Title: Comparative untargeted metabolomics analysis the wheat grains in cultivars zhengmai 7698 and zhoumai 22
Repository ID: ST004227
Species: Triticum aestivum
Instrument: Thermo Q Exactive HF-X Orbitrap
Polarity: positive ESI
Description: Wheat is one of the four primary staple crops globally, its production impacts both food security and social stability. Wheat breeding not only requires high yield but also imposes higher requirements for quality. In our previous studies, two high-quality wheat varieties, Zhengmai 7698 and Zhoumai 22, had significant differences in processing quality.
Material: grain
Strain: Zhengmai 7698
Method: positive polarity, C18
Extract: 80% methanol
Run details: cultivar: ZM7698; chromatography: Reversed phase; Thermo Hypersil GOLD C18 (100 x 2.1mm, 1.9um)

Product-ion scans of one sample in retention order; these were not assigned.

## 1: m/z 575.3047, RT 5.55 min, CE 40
# MZ|Height [%]
63.9199|2.64
63.9243|2.58
69.0341|1.84
70.0657|2.42
81.0704|1.92
91.0547|13.39
119.0493|19.07
124.0391|2.18
147.0440|19.51
175.0390|33.94
176.0425|1.64
179.0702|1.86
185.0421|1.63
207.0653|77.10
208.0697|3.52
300.9525|2.37
395.2404|4.29
413.2518|6.05
513.3051|3.63
575.3045|100.00

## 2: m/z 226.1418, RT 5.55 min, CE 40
# MZ|Height [%]
167.0704|2.14
194.1152|100.00
195.1181|2.45
226.1411|37.87

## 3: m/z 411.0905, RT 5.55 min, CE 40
# MZ|Height [%]
72.0814|4.21
104.1073|3.33
104.9926|2.70
115.0369|9.66
184.0746|3.97
187.0378|4.03
199.0228|2.38
201.0529|8.26
203.0534|4.96
216.0397|10.85
216.9411|6.34
217.0460|2.34
218.0549|6.67
291.0688|100.00
292.0724|5.79
300.9621|2.34
351.2137|2.85
375.2646|3.38
381.2256|4.13
383.1134|2.62
393.2250|3.33
393.2756|6.93

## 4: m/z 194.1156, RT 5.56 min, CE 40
# MZ|Height [%]
89.0390|6.64
91.0547|4.12
92.0580|4.58
107.0495|2.24
107.0857|2.53
110.0605|3.46
117.0337|22.11
121.1011|2.15
134.0364|3.79
134.1044|2.99
135.0441|9.15
135.0805|4.01
145.0283|51.51
149.0596|13.66
149.0961|6.92
162.0640|2.88
163.0390|5.62
177.0546|100.00
177.0908|8.18
179.0336|2.41
181.0713|2.23
194.1155|70.12

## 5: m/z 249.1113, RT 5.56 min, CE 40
# MZ|Height [%]
91.0548|2.49
128.0623|3.07
129.0700|7.10
131.0856|6.22
141.0698|2.85
143.0857|1.91
144.0572|3.11
145.0650|2.96
157.0650|3.47
159.0806|11.40
161.0961|3.38
170.0728|3.22
171.0804|3.25
173.0601|1.99
187.0756|8.84
189.0550|1.97
189.0907|4.02
203.0704|2.48
204.0784|5.20
215.1858|3.41
231.1012|4.53
249.1110|100.00

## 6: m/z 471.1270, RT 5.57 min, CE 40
# MZ|Height [%]
56.9655|1.97
98.9757|3.84
107.0491|1.66
112.9913|2.26
168.9812|1.76
211.0271|2.19
217.0479|4.39
219.0168|2.46
231.0639|5.69
246.0501|47.14
247.0564|8.49
248.0662|6.30
259.0574|1.75
300.9610|6.84
319.0488|3.01
407.0622|2.12
425.0805|2.40
425.1487|3.05
427.1346|2.08
440.1064|1.89
453.1137|2.42
471.1268|100.00

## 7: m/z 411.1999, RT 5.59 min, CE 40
# MZ|Height [%]
70.0657|1.41
72.0812|2.35
109.0646|1.45
115.0366|2.51
184.0741|1.36
201.0536|2.46
203.0528|4.49
216.0399|3.73
218.0550|1.76
251.1618|2.01
291.0688|33.83
292.0715|1.96
300.9637|1.46
323.1820|2.16
351.2157|3.12
353.1933|1.52
367.1148|1.40
375.2654|3.13
381.2247|3.03
393.2245|3.05
393.2774|3.48
411.1946|100.00

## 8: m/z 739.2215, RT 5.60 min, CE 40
# MZ|Height [%]
58.9532|3.94
119.0493|6.99
147.0433|7.87
159.0422|12.70
175.0392|6.59
189.0528|8.20
205.0475|11.51
207.0668|12.36
208.0684|7.68
215.0688|6.68
220.0359|5.83
300.9504|24.90
528.5102|5.09
635.5417|4.14
695.2317|79.93
696.2330|10.06
709.9534|10.44
739.2233|100.00

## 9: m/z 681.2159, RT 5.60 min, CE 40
# MZ|Height [%]
56.9327|2.21
151.0387|3.87
176.0425|2.61
181.0512|3.07
203.0320|3.90
204.0389|4.78
204.2410|2.31
205.0475|12.60
207.0654|2.57
230.0551|17.36
231.0632|4.79
300.9539|3.38
301.0022|2.42
303.0846|6.02
398.3788|2.33
401.1227|5.20
423.1090|2.27
441.1142|4.45
456.1386|24.35
457.1482|10.64
651.2070|4.81
681.2144|100.00

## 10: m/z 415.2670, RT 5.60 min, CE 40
# MZ|Height [%]
300.9567|0.59
327.2149|3.39
355.2459|3.06
397.2534|0.50
415.2663|100.00

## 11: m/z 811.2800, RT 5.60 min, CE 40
# MZ|Height [%]
300.9722|2.53
443.8749|1.60
784.8598|1.90
811.2776|100.00

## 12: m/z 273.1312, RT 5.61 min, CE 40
# MZ|Height [%]
56.9657|1.61
64.9779|2.64
81.0702|2.35
91.0546|1.44
93.0701|2.04
95.0860|1.72
97.0652|1.62
107.0854|1.62
114.0549|2.22
119.0851|1.70
121.0645|1.76
131.0862|1.96
145.1016|2.05
149.0602|1.64
153.0192|1.39
160.0596|2.19
181.0647|2.28
183.0662|1.82
213.0919|1.83
241.0678|1.42
259.0842|2.27
273.1324|100.00

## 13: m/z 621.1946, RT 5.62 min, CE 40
# MZ|Height [%]
69.0188|2.77
69.0227|2.64
124.0394|1.36
124.9422|1.31
177.0551|1.52
205.0475|3.30
217.1730|2.38
217.1979|7.91
300.9682|2.87
424.1145|2.43
425.1246|1.58
525.8980|1.52
621.1932|100.00

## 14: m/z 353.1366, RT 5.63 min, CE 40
# MZ|Height [%]
81.0704|65.58
84.9602|62.50
95.0492|51.25
95.0861|53.25
104.9925|91.08
105.0703|66.50
107.0860|61.88
137.0596|52.62
147.0438|48.75
167.0704|65.75
191.0708|78.46
233.0513|61.75
250.0622|49.54
251.0698|45.12
293.0800|56.38
295.0546|64.38
300.9438|45.04
321.0755|100.00
325.1071|67.50
335.0947|48.62
335.2307|66.17
338.0782|46.50

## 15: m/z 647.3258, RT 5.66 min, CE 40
# MZ|Height [%]
54.0638|1.64
71.9223|2.65
87.8956|1.97
95.9891|1.54
133.0776|1.74
164.0810|1.97
177.0551|2.11
207.0667|1.76
233.2128|1.58
245.0642|6.40
289.0533|17.81
300.9578|3.46
381.2616|13.54
399.2743|9.61
561.3237|3.16
603.3376|11.55
629.3133|2.35
647.3251|100.00

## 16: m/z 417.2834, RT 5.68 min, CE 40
# MZ|Height [%]
79.0548|0.88
103.0545|0.84
107.0495|1.91
117.0701|1.15
123.0441|1.28
131.0494|0.89
145.0645|2.25
153.0544|0.92
163.0757|0.79
167.0702|27.78
168.0737|1.33
173.0597|4.08
181.0495|15.31
182.0539|0.78
191.0702|3.36
195.0656|0.84
205.0856|1.03
233.0804|1.68
235.0970|0.84
387.1434|3.48
399.1422|1.14
417.2807|100.00

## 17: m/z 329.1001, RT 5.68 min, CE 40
# MZ|Height [%]
62.9824|6.24
137.0592|17.54
181.0661|4.46
208.0520|45.84
225.0561|6.03
226.0620|6.34
236.0473|13.22
254.0573|15.99
257.0443|4.78
268.0356|4.55
269.0806|31.86
271.0601|6.26
272.0681|6.25
282.0527|8.71
287.0910|6.66
297.0771|6.24
300.0610|4.68
300.9571|6.34
301.1064|5.74
311.0936|4.96
315.0865|100.00
329.0997|75.94

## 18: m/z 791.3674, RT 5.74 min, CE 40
# MZ|Height [%]
69.9110|6.87
147.0459|10.12
202.9743|7.37
214.7601|58.74
245.0624|15.16
256.0769|7.79
289.0521|9.50
300.9523|21.75
363.2449|9.45
403.9465|9.20
463.3018|22.89
492.8696|8.49
525.3017|32.86
543.3139|13.98
747.3755|24.78
785.2396|7.70
791.3692|100.00

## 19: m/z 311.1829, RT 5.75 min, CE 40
# MZ|Height [%]
56.9656|3.88
84.9602|5.60
121.0647|2.36
137.0596|4.49
249.1467|8.93
251.1279|2.26
269.1059|3.39
279.1541|4.85
293.1360|4.67
297.0650|2.86
297.1017|8.66
300.9661|2.48
311.1831|100.00

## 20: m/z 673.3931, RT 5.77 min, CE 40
# MZ|Height [%]
73.9339|2.00
102.9363|1.87
214.8810|2.09
218.0090|8.39
218.0360|6.68
296.8264|2.25
300.9584|4.37
341.0223|2.18
407.3830|2.13
673.3921|100.00

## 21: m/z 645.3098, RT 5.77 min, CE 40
# MZ|Height [%]
245.0392|2.60
245.0644|8.59
263.9890|3.24
289.0511|15.43
300.9448|5.59
300.9855|5.38
379.2472|13.78
397.2584|13.16
397.3100|2.83
409.1126|12.17
559.3165|3.30
563.8188|2.87
577.4547|2.84
601.3253|12.94
627.2032|17.11
627.3055|3.33
645.3139|100.00

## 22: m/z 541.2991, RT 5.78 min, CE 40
# MZ|Height [%]
64.9781|2.56
107.0854|0.81
185.0430|3.18
191.0704|1.05
300.9443|1.85
300.9851|1.68
311.2298|1.00
361.2339|5.03
379.0808|1.25
379.2460|16.16
379.2961|1.68
479.3015|1.11
523.2919|2.48
541.2996|100.00

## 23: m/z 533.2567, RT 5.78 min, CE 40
# MZ|Height [%]
64.9776|3.11
71.0380|0.84
127.1405|0.76
151.0390|1.14
160.9604|0.81
216.0369|9.56
239.0965|1.09
265.1665|1.29
283.1728|1.12
289.9823|1.10
300.9438|1.00
300.9757|1.66
357.2256|13.72
399.2309|2.98
515.2402|1.35
533.2515|100.00

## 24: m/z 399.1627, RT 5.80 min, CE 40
# MZ|Height [%]
237.1100|40.92
311.2194|100.00
339.2506|89.92
381.2612|39.26

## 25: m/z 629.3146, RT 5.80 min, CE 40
# MZ|Height [%]
69.9211|2.82
123.8834|2.60
214.1053|34.45
245.0641|6.73
289.0537|13.70
300.9490|8.24
363.2506|18.14
381.2598|14.11
543.3132|6.59
585.3224|17.24
597.2822|3.14
611.3067|9.33
629.3161|100.00

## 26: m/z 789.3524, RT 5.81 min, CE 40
# MZ|Height [%]
214.1286|100.00
300.9793|14.10
461.2874|6.85
523.2888|17.83
541.2986|10.68
745.3590|9.02
789.3502|49.37

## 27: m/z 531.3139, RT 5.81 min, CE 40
# MZ|Height [%]
58.9612|1.21
59.0326|2.18
59.0360|2.15
64.9780|3.34
137.0603|1.20
151.0374|1.00
215.0532|3.59
243.0842|2.95
297.0994|1.43
299.1529|1.04
300.9721|2.72
311.2194|2.06
329.7387|1.06
339.2474|1.16
499.2011|1.09
513.2990|0.98
531.3181|100.00

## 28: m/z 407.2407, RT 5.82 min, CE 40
# MZ|Height [%]
58.9611|2.36
62.9825|2.98
64.9782|5.29
67.0549|1.66
70.0658|2.33
81.0703|1.91
84.0812|1.66
93.0695|1.90
95.0858|1.81
105.0700|2.22
107.0492|1.91
133.8334|1.83
149.0182|2.09
187.0583|5.35
207.0988|1.97
291.1552|2.50
300.9542|6.14
333.2035|3.57
349.1585|2.91
375.2168|3.16
389.1930|5.96
407.2426|100.00

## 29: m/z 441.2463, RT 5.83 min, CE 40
# MZ|Height [%]
58.9612|0.90
64.9781|1.25
95.0861|0.55
103.0541|0.51
131.0491|1.24
203.0530|0.53
220.1287|1.73
283.1170|0.84
409.2213|1.66
423.2438|0.58
441.2473|100.00

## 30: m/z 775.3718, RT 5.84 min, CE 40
# MZ|Height [%]
114.8814|7.02
185.0429|26.32
245.0643|21.98
268.9629|7.01
289.0525|19.20
300.9521|24.33
347.2537|20.01
365.2659|17.33
509.3071|23.13
569.3226|9.92
613.3231|10.23
731.3773|18.25
775.3739|100.00

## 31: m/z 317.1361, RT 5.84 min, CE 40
# MZ|Height [%]
64.9780|4.28
67.0549|5.06
81.0706|8.04
90.9774|3.61
93.0703|4.88
95.0497|7.68
95.0860|5.76
105.0700|3.35
107.0860|5.75
109.0651|5.03
109.1018|5.12
119.0857|5.64
133.1016|3.28
135.0806|4.52
177.0911|3.78
259.1303|3.53
285.1056|3.43
299.1268|3.24
299.2014|5.88
300.9533|6.20
303.1115|3.41
317.1399|100.00

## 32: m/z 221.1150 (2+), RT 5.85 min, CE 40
# MZ|Height [%]
58.0659|100.00
74.0605|4.38
90.9771|13.52
105.0701|4.75
107.0862|3.44
119.0857|4.87
133.1012|4.74
147.0441|3.96
147.1165|4.72
148.0757|7.20
160.0754|5.05
161.0962|7.47
162.0683|3.63
163.0389|4.17
175.1115|9.63
178.0629|3.48
190.0626|10.98
191.0340|4.85
193.0861|7.86
193.1222|10.40
206.0575|5.64
300.9619|5.40

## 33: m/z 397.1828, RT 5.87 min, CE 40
# MZ|Height [%]
239.1246|36.87
309.2040|100.00
337.2348|96.91
367.2437|37.07
379.2452|56.98

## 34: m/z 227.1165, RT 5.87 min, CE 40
# MZ|Height [%]
55.0186|2.58
81.0704|2.44
84.9602|3.33
90.9772|46.88
95.0860|3.54
107.0860|4.70
121.1012|2.00
125.0962|2.21
158.9642|9.66
169.0863|8.92
181.0503|2.31
195.0995|100.00
196.1031|2.46
209.1151|77.64
210.1182|2.12
213.0985|4.08
216.8685|2.87
216.8945|5.72

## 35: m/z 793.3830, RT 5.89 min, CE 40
# MZ|Height [%]
65.0780|6.65
185.0429|16.02
195.9364|7.62
218.2212|43.46
239.1213|7.75
245.0645|13.93
300.9505|10.22
300.9859|9.59
365.2631|10.44
527.3174|19.42
793.3773|100.00

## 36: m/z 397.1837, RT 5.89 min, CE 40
# MZ|Height [%]
239.1262|44.86
300.9644|31.66
309.2039|85.28
337.2353|100.00
379.2446|80.21

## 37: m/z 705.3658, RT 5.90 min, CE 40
# MZ|Height [%]
74.8989|2.85
93.0191|2.82
107.1104|3.06
136.9058|3.09
203.0540|3.89
268.3149|2.78
300.9622|6.81
363.2508|6.96
365.1066|6.56
525.3010|7.73
543.3136|7.19
705.3655|100.00

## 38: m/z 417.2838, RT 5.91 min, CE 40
# MZ|Height [%]
107.0496|1.51
115.0545|0.94
117.0703|1.17
123.0443|1.64
145.0647|2.31
152.0465|0.70
167.0703|33.20
168.0741|1.97
173.0598|5.14
181.0496|11.16
191.0700|0.78
205.0853|1.03
216.9303|1.33
233.0812|2.27
235.0972|1.23
387.1436|4.39
399.2664|1.31
417.2803|100.00

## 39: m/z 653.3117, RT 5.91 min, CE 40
# MZ|Height [%]
53.9678|8.22
62.9826|10.79
90.9425|7.67
104.9925|30.64
185.0420|17.85
300.9196|7.79
300.9692|24.84
365.2653|10.98
527.3192|100.00
549.3036|13.40
567.3085|21.67
609.3217|35.62

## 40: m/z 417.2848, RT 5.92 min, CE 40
# MZ|Height [%]
64.9780|0.85
79.0549|0.75
107.0494|1.33
115.0540|0.75
117.0701|1.52
123.0443|1.58
124.0517|0.79
145.0649|2.45
167.0704|35.55
168.0740|1.88
173.0600|5.33
181.0497|11.57
205.0859|1.10
217.2341|0.88
233.0811|1.93
235.0969|1.11
387.1441|4.89
399.2626|1.69
417.2798|100.00

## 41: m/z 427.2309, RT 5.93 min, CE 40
# MZ|Height [%]
58.9610|3.51
64.9781|6.84
72.0811|1.36
81.0702|1.43
145.0282|2.18
177.0542|2.14
197.1152|3.50
213.0815|1.36
217.1126|8.94
221.1152|1.88
225.1112|2.23
300.9609|3.05
337.1990|1.38
365.2304|6.17
369.1873|3.01
377.2298|1.91
395.1815|1.32
395.2409|33.08
396.2451|1.96
397.2173|1.28
409.2165|9.66
427.2259|100.00

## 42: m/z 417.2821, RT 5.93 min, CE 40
# MZ|Height [%]
64.9781|0.77
79.0548|0.68
107.0494|1.32
115.0548|0.96
117.0702|1.30
123.0441|1.61
124.0519|0.68
145.0649|2.32
155.0602|0.73
167.0703|33.72
168.0735|1.96
173.0600|5.45
181.0495|11.58
205.0861|1.05
214.0286|2.49
233.0808|1.83
235.0952|1.02
300.9664|0.74
387.1441|4.40
399.1407|0.70
399.2633|1.87
417.2789|100.00

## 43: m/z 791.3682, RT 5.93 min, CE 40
# MZ|Height [%]
125.9078|7.44
146.0514|8.76
150.8764|7.93
215.2060|100.00
241.7967|7.39
255.9303|9.75
300.9693|24.71
381.2630|11.02
525.3004|27.32
543.3027|10.91
627.6825|8.70
747.3709|12.76
791.3657|69.29

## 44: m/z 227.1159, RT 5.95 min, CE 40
# MZ|Height [%]
69.0703|3.00
71.0496|2.42
81.0703|3.91
84.9600|3.89
90.9771|100.00
93.0701|2.64
95.0496|6.17
95.0857|2.53
107.0855|3.42
109.1010|2.89
125.0961|3.01
133.1013|2.44
143.0857|2.43
158.9641|18.53
167.0703|3.44
171.1169|2.96
185.1327|2.93
195.0993|23.13
209.1149|12.90
209.1531|2.73
213.0799|3.04
227.1192|73.68

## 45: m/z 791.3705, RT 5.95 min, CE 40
# MZ|Height [%]
141.8679|14.03
177.0870|14.33
180.9311|15.09
217.8980|100.00
300.9688|27.86
363.2514|20.10
381.2634|14.69
463.3052|15.03
525.3010|23.96
552.5310|14.25
747.3713|17.60
773.3519|14.84
791.3634|87.21

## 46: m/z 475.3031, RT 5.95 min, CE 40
# MZ|Height [%]
64.9781|59.63
69.0710|7.91
131.0857|7.99
145.0293|10.34
177.0555|12.99
213.8558|9.35
213.8892|8.91
213.9250|15.39
213.9630|54.75
213.9988|14.95
235.1060|7.99
291.1584|9.78
300.9632|24.07
302.0297|8.95
317.1725|10.75
329.2683|16.48
363.0909|41.29
429.2168|15.99
439.3381|12.43
457.2833|16.71
457.3521|100.00

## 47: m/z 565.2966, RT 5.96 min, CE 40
# MZ|Height [%]
62.9824|8.79
64.9780|6.30
88.9973|1.62
103.0133|25.00
104.9920|4.87
116.9918|2.64
133.0230|1.63
145.0234|2.70
147.0028|33.23
203.1018|1.58
216.8943|10.57
300.9631|3.30
361.2271|3.45
381.2621|7.75
385.2297|2.69
399.2668|2.87
403.2450|2.39
421.2524|10.71
441.2831|5.56
483.2920|10.79
505.2705|2.05
565.2904|100.00

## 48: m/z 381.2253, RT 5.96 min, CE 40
# MZ|Height [%]
64.9781|38.23
209.1163|52.29
214.8582|48.78
223.1299|47.76
349.2014|100.00

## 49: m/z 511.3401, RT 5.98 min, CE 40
# MZ|Height [%]
58.9612|3.52
64.9781|18.29
216.8341|12.92
216.8598|4.30
251.9154|1.73
300.9608|4.78
394.9243|2.11
430.2353|2.02
493.2755|1.97
511.3468|100.00

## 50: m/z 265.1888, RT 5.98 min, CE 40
# MZ|Height [%]
55.0550|4.53
69.0706|3.85
79.0546|3.47
81.0706|6.02
84.9604|4.26
93.0705|5.88
95.0861|6.25
107.0860|5.74
109.0651|3.88
109.1015|3.90
121.1014|5.61
122.0715|5.28
135.1174|4.43
145.1011|5.36
149.0957|4.93
159.1173|4.82
163.1121|5.29
219.1738|4.84
237.0284|7.28
247.1684|6.34
255.0402|5.92
265.1862|100.00

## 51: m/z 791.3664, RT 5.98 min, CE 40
# MZ|Height [%]
98.9752|14.60
128.8829|14.89
300.1557|16.04
300.9481|44.31
363.2518|19.03
378.0846|19.15
746.6658|17.08
747.3751|24.71
776.8619|15.99
791.3677|100.00

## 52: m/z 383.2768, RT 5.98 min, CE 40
# MZ|Height [%]
300.9508|0.79
351.0848|0.51
383.2763|100.00

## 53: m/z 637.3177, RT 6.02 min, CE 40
# MZ|Height [%]
62.9824|7.56
64.9783|4.09
88.9978|6.57
104.9928|22.40
105.0428|4.20
132.9875|4.35
165.0126|4.33
185.0426|22.07
200.1049|4.11
203.0548|4.40
204.2512|3.73
300.9512|9.48
301.0042|6.70
448.8761|3.99
511.3243|100.00
512.3273|10.52
551.3196|17.82
593.3273|36.30

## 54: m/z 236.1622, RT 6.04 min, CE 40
# MZ|Height [%]
219.9122|0.78
236.1620|100.00

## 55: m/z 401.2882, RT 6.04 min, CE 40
# MZ|Height [%]
64.9780|1.71
167.0706|0.58
229.0498|0.54
300.9459|0.78
401.2856|100.00

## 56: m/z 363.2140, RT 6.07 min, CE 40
# MZ|Height [%]
90.9772|100.00
158.9640|46.05
226.9521|36.42
239.0289|44.83
300.9677|38.61
319.1616|68.51
331.1885|49.73

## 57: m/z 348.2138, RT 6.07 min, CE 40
# MZ|Height [%]
62.9827|2.81
64.9779|2.71
81.0706|3.77
93.0702|2.61
107.0855|2.61
136.0619|7.13
136.8911|2.63
137.0592|3.14
145.1023|3.89
189.0889|4.85
195.1004|4.06
215.2482|3.04
261.1455|4.65
291.1571|5.18
313.1755|2.67
315.1208|7.14
316.1239|100.00
316.1652|3.89
317.1271|10.09
317.1732|6.88
331.1878|30.32
334.1206|3.11

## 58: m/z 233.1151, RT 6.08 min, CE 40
# MZ|Height [%]
81.0706|6.22
91.0547|6.05
93.0703|4.21
95.0858|4.84
105.0702|8.04
107.0494|4.16
107.0859|5.51
119.0856|5.89
131.0856|7.81
133.1013|4.00
135.0803|4.33
145.0652|4.90
145.1012|8.82
146.0811|5.36
147.1168|3.74
159.1172|6.31
173.0968|5.97
173.1325|8.69
174.0792|7.03
215.1439|5.40
215.1805|4.59
233.1158|100.00

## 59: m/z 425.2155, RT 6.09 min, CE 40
# MZ|Height [%]
56.9654|11.40
64.9782|30.25
83.0860|8.69
90.9772|46.15
124.9910|8.69
127.0067|12.29
145.0172|22.14
193.0392|26.12
220.9351|26.86
261.0790|16.84
279.0906|99.58
280.0985|14.43
288.9221|37.67
297.1007|44.64
300.9691|33.42
335.1816|14.48
367.2084|9.47
379.1420|50.08
393.2255|100.00
397.1523|21.96
407.2470|10.80

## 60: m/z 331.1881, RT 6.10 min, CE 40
# MZ|Height [%]
64.9778|7.46
81.0703|4.42
84.9604|5.17
135.0805|4.33
145.1023|3.90
218.0768|6.11
218.1020|14.61
242.0564|6.26
258.0540|5.96
270.0527|27.74
273.0408|5.85
287.0536|10.31
299.0524|5.15
300.9608|6.08
301.0334|6.65
301.1709|4.28
302.0420|6.36
313.1779|5.67
314.2476|8.09
315.0498|100.00
316.0552|20.32
317.0558|5.69

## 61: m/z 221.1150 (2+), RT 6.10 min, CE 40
# MZ|Height [%]
58.0659|100.00
74.0608|5.28
83.0498|3.14
90.9772|32.64
93.0703|3.30
119.0859|3.68
133.1015|3.65
137.0597|3.67
138.0917|2.65
147.1165|3.05
148.0757|6.94
160.0760|6.42
161.0967|2.60
161.1329|3.23
165.0555|2.49
175.1119|10.56
213.9716|9.89
300.9745|2.57

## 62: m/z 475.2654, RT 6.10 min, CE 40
# MZ|Height [%]
58.9612|19.45
64.9781|94.58
81.0705|10.81
121.8697|9.77
135.0025|16.32
145.0283|13.30
177.0544|14.61
214.1708|100.00
214.1970|65.92
300.9731|45.62
375.2125|10.54
429.2184|14.74
443.3712|14.62
457.2800|16.09

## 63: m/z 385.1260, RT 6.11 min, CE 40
# MZ|Height [%]
64.9781|5.94
81.0708|2.79
91.0547|2.72
95.0860|3.13
109.0651|2.94
229.0764|3.48
236.0487|2.67
251.0718|5.72
264.0434|4.96
265.0487|2.46
278.0584|4.09
279.0644|4.04
292.0382|4.89
300.9512|7.95
306.0538|2.86
307.0607|11.37
308.0691|4.81
323.0919|10.50
324.0623|3.89
335.0546|19.41
367.0815|100.00
368.0844|10.80
